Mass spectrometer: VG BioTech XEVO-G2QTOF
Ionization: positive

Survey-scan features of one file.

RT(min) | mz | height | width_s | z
2.03 | 342.141 | 6.4e2 | 2 | 1
2.03 | 314.181 | 4.6e2 | 2 | -
2.04 | 195.068 | 6.8e2 | 3 | -
2.04 | 158.002 | 3.9e2 | 1 | -
2.05 | 149.065 | 4.3e2 | 1 | -
2.05 | 195.072 | 4.7e2 | 2 | -
2.05 | 241.152 | 3.5e2 | 2 | -
2.05 | 153.039 | 4.4e2 | 2 | -
2.05 | 314.185 | 2.8e2 | 2 | -
2.06 | 255.165 | 3.3e2 | 2 | -
2.08 | 307.083 | 3.1e2 | 2 | -
2.08 | 275.108 | 4.0e2 | 2 | -
2.08 | 124.039 | 6.2e2 | 2 | -
2.08 | 253.130 | 6.3e2 | 1 | -
2.08 | 175.119 | 3.8e2 | 3 | -
2.09 | 145.049 | 5.0e2 | 2 | -
2.09 | 144.047 | 4.0e2 | 1 | -
2.09 | 127.038 | 3.0e2 | 1 | -
2.09 | 308.093 | 5.6e2 | 1 | 1
2.10 | 163.061 | 3.9e2 | 1 | -
2.10 | 303.089 | 2.9e2 | 1 | -
2.10 | 253.125 | 3.3e2 | 1 | -
2.11 | 145.052 | 3.2e2 | 1 | -
2.11 | 158.002 | 4.4e2 | 1 | -
2.11 | 279.096 | 3.1e2 | 1 | -
2.11 | 538.121 | 6.0e2 | 1 | -
2.11 | 282.154 | 2.9e2 | 1 | -
2.12 | 303.084 | 3.8e2 | 1 | -
2.12 | 175.121 | 2.8e2 | 1 | -
2.12 | 178.126 | 4.0e2 | 2 | -
2.13 | 130.049 | 3.8e2 | 1 | -
2.13 | 308.096 | 3.6e2 | 1 | -
2.14 | 186.957 | 5.5e2 | 3 | -
2.14 | 130.965 | 3.8e2 | 1 | -
2.14 | 141.958 | 5.1e2 | 2 | -
2.14 | 110.020 | 4.1e2 | 1 | -
2.14 | 132.101 | 2.9e2 | 2 | -
2.15 | 144.066 | 6.8e2 | 3 | -
2.15 | 204.086 | 2.8e2 | 1 | -
2.15 | 175.121 | 3.0e2 | 1 | -
2.16 | 111.021 | 3.5e2 | 1 | -
2.16 | 186.955 | 5.9e2 | 1 | -
2.17 | 306.101 | 3.4e2 | 1 | -
2.19 | 271.080 | 4.3e2 | 1 | -
2.19 | 175.118 | 2.9e2 | 2 | -
2.19 | 186.956 | 5.9e2 | 6 | -
2.20 | 130.967 | 3.8e2 | 1 | -
2.20 | 324.093 | 4.1e2 | 1 | -
2.20 | 191.034 | 3.2e2 | 1 | -
2.22 | 175.118 | 2.7e2 | 1 | -
2.23 | 289.078 | 3.1e2 | 0 | -
2.23 | 443.159 | 3.0e2 | 1 | -
2.23 | 227.072 | 3.2e2 | 0 | -
2.24 | 192.070 | 2.8e2 | 1 | -
2.24 | 286.141 | 3.4e2 | 1 | -
2.24 | 129.035 | 5.1e2 | 1 | -
2.24 | 110.019 | 3.2e2 | 2 | -
2.24 | 302.122 | 3.5e2 | 2 | -
2.24 | 227.077 | 3.0e2 | 1 | -
2.25 | 158.001 | 2.8e2 | 3 | -
2.25 | 261.073 | 3.0e2 | 3 | -
2.25 | 147.064 | 2.8e2 | 2 | -
2.26 | 111.020 | 4.4e2 | 1 | -
2.26 | 507.089 | 3.4e2 | 2 | -
2.26 | 307.087 | 3.4e2 | 1 | -
2.26 | 175.121 | 3.2e2 | 1 | -
2.26 | 129.038 | 4.1e2 | 1 | -
2.26 | 158.005 | 2.8e2 | 1 | -
2.26 | 290.081 | 3.4e2 | 1 | -
2.27 | 271.061 | 3.6e2 | 3 | -
2.27 | 433.111 | 6.4e2 | 2 | -
2.28 | 290.076 | 6.5e2 | 1 | -
2.28 | 247.127 | 3.5e2 | 1 | -
2.29 | 306.045 | 3.9e2 | 1 | -
2.29 | 253.126 | 3.0e2 | 1 | -
2.29 | 111.019 | 3.5e2 | 1 | -
2.30 | 186.956 | 4.2e2 | 1 | -
2.30 | 275.109 | 3.6e2 | 2 | -
2.30 | 130.967 | 3.7e2 | 1 | -
2.31 | 231.049 | 3.1e2 | 1 | -
2.31 | 199.985 | 2.8e2 | 1 | -
2.32 | 307.044 | 3.2e2 | 1 | -
2.32 | 158.004 | 3.4e2 | 1 | -
2.33 | 127.039 | 3.6e2 | 2 | -
2.33 | 327.051 | 3.5e2 | 1 | -
2.33 | 149.057 | 3.0e2 | 1 | -
2.34 | 236.134 | 3.8e2 | 1 | -
2.34 | 130.967 | 3.4e2 | 2 | -
2.34 | 175.119 | 3.6e2 | 2 | -
2.35 | 168.091 | 4.1e2 | 1 | -
2.35 | 141.956 | 3.4e2 | 1 | -
2.35 | 486.210 | 4.9e2 | 2 | -
2.35 | 342.115 | 3.0e2 | 2 | -
2.35 | 103.054 | 4.9e2 | 2 | -
2.35 | 190.084 | 2.7e2 | 2 | -
2.37 | 365.189 | 4.6e2 | 1 | -
2.37 | 394.127 | 3.3e2 | 0 | 1
2.38 | 158.002 | 4.4e2 | 3 | -
2.39 | 365.187 | 5.4e2 | 0 | -
2.39 | 486.227 | 3.0e2 | 1 | -
2.39 | 196.061 | 3.2e2 | 2 | -
2.39 | 141.958 | 4.4e2 | 3 | -
2.39 | 110.020 | 4.3e2 | 1 | -
2.40 | 186.956 | 5.2e2 | 4 | -
2.41 | 130.970 | 2.7e2 | 1 | -
2.41 | 112.075 | 6.1e2 | 4 | -
2.42 | 140.070 | 4.1e2 | 1 | 1
2.43 | 161.062 | 4.3e2 | 2 | -
2.43 | 111.020 | 4.7e2 | 2 | -
2.43 | 162.055 | 4.2e2 | 2 | -
2.43 | 359.093 | 3.1e2 | 1 | -
2.43 | 231.055 | 4.6e2 | 0 | -
2.44 | 178.090 | 6.5e2 | 2 | -
2.44 | 342.111 | 2.9e2 | 1 | -
2.44 | 195.122 | 3.6e2 | 3 | -
2.44 | 389.039 | 3.6e2 | 2 | -
2.45 | 743.201 | 3.1e2 | 1 | -
2.45 | 109.027 | 3.7e2 | 2 | -
2.46 | 227.104 | 3.0e2 | 1 | -
2.46 | 225.076 | 6.8e2 | 3 | -
2.46 | 317.083 | 2.9e2 | 2 | -
2.47 | 240.046 | 3.6e2 | 1 | 1
2.47 | 225.079 | 3.7e2 | 1 | -
2.48 | 202.105 | 2.8e2 | 1 | -
2.49 | 207.046 | 3.2e2 | 1 | -
2.50 | 158.001 | 3.6e2 | 4 | -
2.51 | 130.966 | 4.2e2 | 2 | -
2.53 | 158.004 | 4.5e2 | 4 | -
2.53 | 225.076 | 5.7e2 | 2 | -
2.53 | 141.960 | 3.5e2 | 1 | -
2.53 | 319.125 | 3.6e2 | 1 | -
2.54 | 158.001 | 3.7e2 | 1 | -
2.54 | 220.115 | 3.2e2 | 1 | -
2.54 | 225.075 | 4.2e2 | 1 | -
2.54 | 319.132 | 3.4e2 | 1 | -
2.55 | 111.019 | 4.0e2 | 3 | -
2.55 | 355.111 | 5.2e2 | 2 | -
2.56 | 125.023 | 2.9e2 | 1 | -
2.57 | 110.019 | 4.0e2 | 2 | -
2.57 | 199.059 | 3.2e2 | 2 | -
2.58 | 225.073 | 3.0e2 | 1 | -
2.58 | 305.096 | 3.0e2 | 1 | -
2.59 | 400.136 | 3.2e2 | 1 | -
2.59 | 158.083 | 3.4e2 | 1 | -
2.59 | 400.150 | 5.2e2 | 1 | -
2.60 | 130.008 | 2.9e2 | 1 | -
2.61 | 182.985 | 2.9e2 | 2 | -
2.61 | 111.019 | 4.5e2 | 1 | -
2.61 | 268.067 | 3.2e2 | 2 | -
2.63 | 112.018 | 2.9e2 | 1 | -
2.65 | 141.958 | 4.4e2 | 3 | -
2.66 | 471.191 | 3.3e2 | 0 | -
2.66 | 110.020 | 5.4e2 | 1 | -
2.66 | 130.966 | 4.0e2 | 4 | -
2.66 | 186.956 | 6.3e2 | 4 | -
2.66 | 158.002 | 4.2e2 | 3 | -
2.68 | 441.139 | 3.3e2 | 1 | -
2.68 | 471.149 | 3.9e2 | 1 | -
2.69 | 147.044 | 4.3e2 | 2 | -
2.69 | 158.005 | 3.0e2 | 0 | -
2.69 | 603.188 | 3.3e2 | 2 | -
2.70 | 298.098 | 3.8e2 | 1 | -
2.70 | 277.069 | 3.7e2 | 1 | -
2.71 | 284.993 | 4.0e2 | 2 | -
2.72 | 557.120 | 3.4e2 | 1 | -
2.72 | 113.963 | 2.8e2 | 4 | -
2.72 | 239.150 | 5.0e2 | 2 | -
2.73 | 158.002 | 4.6e2 | 2 | -
2.73 | 186.958 | 4.9e2 | 1 | -
2.73 | 557.116 | 2.8e2 | 0 | -
2.74 | 321.096 | 6.7e2 | 2 | -
2.74 | 186.955 | 6.1e2 | 2 | -
2.76 | 130.965 | 3.5e2 | 1 | -
2.76 | 110.019 | 3.9e2 | 2 | -
2.76 | 182.985 | 4.2e2 | 0 | -
2.77 | 186.959 | 5.0e2 | 1 | -
2.78 | 112.017 | 2.7e2 | 1 | -
2.78 | 111.020 | 4.8e2 | 1 | -
2.79 | 250.147 | 2.9e2 | 1 | -
2.80 | 128.950 | 2.9e2 | 1 | -
2.81 | 160.080 | 6.4e2 | 2 | -
2.81 | 209.140 | 3.1e2 | 2 | -
2.81 | 110.022 | 2.9e2 | 3 | -
2.81 | 186.957 | 6.1e2 | 4 | -
2.81 | 130.966 | 4.8e2 | 2 | -
2.82 | 158.002 | 5.0e2 | 3 | -
2.82 | 175.120 | 3.2e2 | 1 | -
2.82 | 128.952 | 3.2e2 | 1 | -
2.82 | 158.004 | 3.7e2 | 1 | -
2.82 | 206.103 | 5.8e2 | 1 | -
2.83 | 110.019 | 3.8e2 | 3 | -
2.83 | 209.089 | 4.3e2 | 1 | -
2.83 | 159.094 | 3.3e2 | 1 | -
2.83 | 186.953 | 4.0e2 | 1 | -
2.84 | 146.060 | 6.7e2 | 2 | -
2.84 | 181.057 | 2.8e2 | 1 | -
2.84 | 343.105 | 4.1e2 | 1 | -
2.84 | 130.969 | 2.9e2 | 0 | -
2.84 | 117.090 | 2.7e2 | 1 | -
2.85 | 529.238 | 4.3e2 | 1 | -
2.85 | 344.099 | 4.0e2 | 1 | -
2.85 | 477.976 | 3.5e2 | 1 | -
2.85 | 546.194 | 4.0e2 | 2 | -
2.85 | 763.154 | 3.8e2 | 1 | -
2.85 | 325.101 | 2.8e2 | 1 | -
2.86 | 474.971 | 4.2e2 | 1 | -
2.86 | 475.974 | 3.9e2 | 1 | -
2.86 | 829.205 | 5.0e2 | 1 | -
2.86 | 155.032 | 4.0e2 | 1 | -
2.86 | 111.020 | 3.7e2 | 1 | -
2.86 | 475.979 | 5.1e2 | 1 | -
2.87 | 374.079 | 4.4e2 | 1 | -
2.87 | 446.023 | 3.4e2 | 1 | -
2.87 | 158.000 | 3.0e2 | 2 | -
2.87 | 307.173 | 3.1e2 | 2 | -
2.88 | 380.059 | 3.2e2 | 1 | -
2.88 | 196.048 | 4.0e2 | 3 | -
2.89 | 155.036 | 4.5e2 | 2 | -
2.89 | 829.195 | 2.9e2 | 2 | -
2.89 | 111.020 | 3.9e2 | 1 | -
2.90 | 339.108 | 4.2e2 | 3 | -
2.90 | 196.048 | 2.8e2 | 1 | -
2.91 | 191.035 | 3.9e2 | 2 | -
2.91 | 829.207 | 3.0e2 | 2 | -
2.93 | 186.955 | 3.6e2 | 1 | -
2.93 | 188.069 | 4.4e2 | 1 | -
2.94 | 186.958 | 5.2e2 | 1 | -
2.95 | 158.080 | 3.4e2 | 2 | -
2.95 | 158.002 | 3.2e2 | 3 | -
2.95 | 130.965 | 4.8e2 | 1 | -
2.95 | 158.089 | 2.8e2 | 1 | -
2.96 | 110.020 | 5.0e2 | 1 | -
2.96 | 141.959 | 4.3e2 | 1 | -
2.96 | 128.951 | 2.9e2 | 2 | -
2.97 | 110.019 | 4.6e2 | 3 | -
2.98 | 179.110 | 4.0e2 | 1 | -
2.98 | 158.000 | 3.1e2 | 1 | -
2.98 | 949.249 | 2.8e2 | 2 | -
2.98 | 949.267 | 3.5e2 | 3 | -
2.98 | 127.039 | 3.2e2 | 1 | -
2.99 | 112.017 | 3.1e2 | 1 | -
2.99 | 413.048 | 3.0e2 | 2 | -
2.99 | 130.967 | 3.9e2 | 4 | -
3.00 | 186.957 | 6.2e2 | 6 | -
3.00 | 158.003 | 3.6e2 | 1 | -
3.01 | 141.959 | 3.7e2 | 1 | -
3.01 | 919.266 | 2.9e2 | 1 | -
3.01 | 111.021 | 4.6e2 | 2 | -
3.02 | 404.159 | 3.8e2 | 1 | -
3.02 | 128.949 | 3.3e2 | 2 | -
3.02 | 404.151 | 2.9e2 | 1 | -
3.02 | 425.085 | 5.8e2 | 2 | 1
3.02 | 415.174 | 3.7e2 | 1 | -
3.02 | 128.952 | 3.4e2 | 1 | -
3.02 | 440.038 | 3.4e2 | 1 | -
3.03 | 532.074 | 2.8e2 | 1 | -
3.03 | 381.137 | 6.4e2 | 2 | -
3.03 | 452.122 | 3.6e2 | 2 | -
3.04 | 234.036 | 2.8e2 | 1 | -
3.04 | 234.099 | 2.7e2 | 1 | -
3.04 | 208.069 | 5.5e2 | 1 | -
3.04 | 111.020 | 4.0e2 | 2 | -
3.04 | 467.076 | 3.8e2 | 3 | -
3.06 | 422.016 | 3.6e2 | 1 | -
3.06 | 131.069 | 4.0e2 | 2 | -
3.07 | 277.166 | 4.5e2 | 1 | -
3.07 | 189.049 | 3.8e2 | 3 | -
3.07 | 407.069 | 4.4e2 | 3 | 1
3.07 | 239.050 | 4.0e2 | 2 | -
3.07 | 174.038 | 2.8e2 | 2 | -
3.07 | 498.170 | 5.7e2 | 2 | -
3.07 | 249.091 | 4.7e2 | 2 | -
3.07 | 502.986 | 3.6e2 | 3 | 1
3.07 | 817.180 | 4.7e2 | 2 | 1
3.10 | 773.213 | 3.0e2 | 2 | 1
3.10 | 141.958 | 2.8e2 | 2 | -
3.10 | 202.132 | 2.8e2 | 1 | -
3.10 | 110.022 | 3.0e2 | 2 | -
3.10 | 277.167 | 5.6e2 | 1 | -
3.11 | 366.176 | 3.5e2 | 1 | -
3.12 | 141.960 | 3.0e2 | 2 | -
3.13 | 202.127 | 3.4e2 | 1 | -
3.14 | 759.226 | 4.3e2 | 1 | -
3.14 | 186.961 | 3.3e2 | 1 | -
3.15 | 339.109 | 2.8e2 | 2 | -
3.15 | 171.147 | 2.8e2 | 1 | -
3.15 | 182.986 | 2.8e2 | 1 | -
3.15 | 612.169 | 2.8e2 | 1 | -
3.15 | 331.135 | 3.4e2 | 1 | -
3.16 | 611.166 | 4.9e2 | 0 | -
3.16 | 207.069 | 4.2e2 | 1 | -
3.17 | 158.003 | 3.5e2 | 4 | -
3.17 | 758.215 | 2.7e2 | 1 | -
3.19 | 757.215 | 4.2e2 | 1 | -
3.20 | 353.144 | 3.4e2 | 1 | -
3.20 | 110.020 | 5.5e2 | 3 | -
3.20 | 219.101 | 4.1e2 | 1 | -
3.20 | 199.987 | 4.0e2 | 2 | -
3.21 | 327.201 | 3.2e2 | 2 | -
3.21 | 141.961 | 3.5e2 | 2 | -
3.21 | 175.121 | 2.8e2 | 2 | -
3.21 | 171.994 | 2.7e2 | 1 | -
3.22 | 130.966 | 5.1e2 | 2 | -
3.22 | 158.004 | 4.2e2 | 1 | -
3.22 | 1138.304 | 5.4e2 | 1 | -
3.23 | 158.002 | 3.2e2 | 1 | -
3.24 | 1137.318 | 4.6e2 | 1 | -
3.25 | 440.148 | 6.5e2 | 2 | 1
3.25 | 369.117 | 5.6e2 | 2 | -
3.26 | 208.069 | 3.0e2 | 1 | -
3.26 | 182.985 | 2.9e2 | 1 | -
3.27 | 422.136 | 3.6e2 | 1 | -
3.27 | 597.170 | 4.1e2 | 2 | -
3.27 | 262.071 | 4.6e2 | 1 | -
3.27 | 434.124 | 4.8e2 | 1 | 1
3.27 | 175.119 | 2.8e2 | 1 | -
3.28 | 1138.307 | 2.8e2 | 1 | -
3.28 | 158.002 | 4.4e2 | 1 | -
3.29 | 381.219 | 2.9e2 | 2 | -
3.29 | 111.020 | 6.2e2 | 1 | -
3.29 | 128.107 | 2.8e2 | 2 | -
3.30 | 611.164 | 2.8e2 | 1 | -
3.31 | 374.122 | 4.6e2 | 2 | -
3.31 | 174.115 | 3.4e2 | 2 | -
3.32 | 207.062 | 4.7e2 | 2 | -
3.32 | 385.056 | 4.6e2 | 1 | -
3.33 | 112.019 | 3.7e2 | 1 | -
3.33 | 110.022 | 3.5e2 | 1 | -
3.33 | 369.118 | 3.5e2 | 1 | -
3.34 | 385.050 | 3.6e2 | 3 | -
3.34 | 110.019 | 3.6e2 | 1 | -
3.34 | 186.955 | 5.4e2 | 2 | -
3.34 | 182.984 | 2.9e2 | 3 | -
3.35 | 595.172 | 3.1e2 | 0 | 1
3.35 | 226.075 | 4.1e2 | 1 | -
3.35 | 175.118 | 3.8e2 | 1 | -
3.35 | 426.089 | 5.0e2 | 1 | -
3.35 | 130.966 | 4.4e2 | 3 | -
3.35 | 174.971 | 3.0e2 | 2 | -
3.36 | 800.704 | 3.6e2 | 1 | -
3.36 | 414.589 | 3.1e2 | 2 | -
3.36 | 607.145 | 5.8e2 | 2 | -
3.36 | 487.055 | 3.6e2 | 1 | -
3.36 | 607.154 | 6.2e2 | 2 | -
3.36 | 325.113 | 4.2e2 | 2 | -
3.36 | 449.103 | 3.0e2 | 2 | -
3.36 | 826.167 | 2.9e2 | 1 | -
3.36 | 790.284 | 6.5e2 | 2 | 1
3.36 | 811.206 | 5.6e2 | 2 | 1
3.36 | 409.111 | 5.0e2 | 3 | -
3.36 | 110.020 | 4.0e2 | 2 | -
3.37 | 665.115 | 5.0e2 | 2 | -
3.37 | 607.648 | 4.7e2 | 1 | 2
3.37 | 790.272 | 4.5e2 | 2 | 1
3.37 | 147.044 | 2.7e2 | 1 | -
3.37 | 182.988 | 3.0e2 | 2 | -
3.37 | 800.204 | 2.8e2 | 1 | -
3.37 | 773.204 | 6.3e2 | 1 | -
3.37 | 369.121 | 3.7e2 | 2 | -
3.37 | 827.173 | 3.5e2 | 2 | -
3.37 | 415.087 | 2.8e2 | 3 | 2
3.37 | 607.661 | 4.8e2 | 1 | -
3.38 | 378.028 | 3.2e2 | 1 | -
3.38 | 209.047 | 3.0e2 | 1 | -
3.38 | 427.085 | 4.9e2 | 1 | -
3.38 | 773.249 | 3.2e2 | 1 | -
3.38 | 549.178 | 2.8e2 | 2 | -
3.38 | 773.215 | 6.4e2 | 2 | -
3.39 | 426.090 | 4.9e2 | 2 | -
3.39 | 757.228 | 4.6e2 | 1 | -
3.39 | 111.021 | 4.4e2 | 2 | -
3.39 | 308.112 | 3.4e2 | 0 | 1
3.39 | 388.257 | 3.7e2 | 1 | -
3.40 | 387.133 | 2.9e2 | 1 | -
3.40 | 141.959 | 5.0e2 | 4 | -
3.40 | 130.967 | 3.7e2 | 2 | -
3.41 | 110.020 | 6.2e2 | 1 | -
3.41 | 539.196 | 3.3e2 | 2 | -
3.41 | 113.963 | 3.0e2 | 1 | -
3.41 | 1258.360 | 4.4e2 | 3 | 1
3.41 | 175.149 | 3.5e2 | 0 | -
3.41 | 175.118 | 3.0e2 | 1 | -
3.41 | 130.966 | 4.4e2 | 3 | -
3.42 | 182.062 | 3.0e2 | 1 | -
3.42 | 175.146 | 2.7e2 | 1 | -
3.42 | 419.698 | 4.3e2 | 2 | 2
3.42 | 217.107 | 3.0e2 | 1 | -
3.42 | 425.157 | 3.5e2 | 1 | -
3.42 | 1257.383 | 5.4e2 | 0 | -
3.42 | 440.110 | 3.5e2 | 1 | 1
3.43 | 147.115 | 2.7e2 | 1 | -
3.43 | 356.122 | 3.7e2 | 1 | -
3.43 | 179.071 | 3.5e2 | 2 | -
3.43 | 123.117 | 4.1e2 | 2 | -
3.43 | 194.127 | 3.1e2 | 1 | -
3.43 | 225.149 | 5.5e2 | 2 | -
3.43 | 613.183 | 4.9e2 | 1 | -
3.44 | 422.170 | 3.3e2 | 2 | -
3.44 | 182.065 | 3.1e2 | 2 | -
3.44 | 373.138 | 3.3e2 | 1 | -
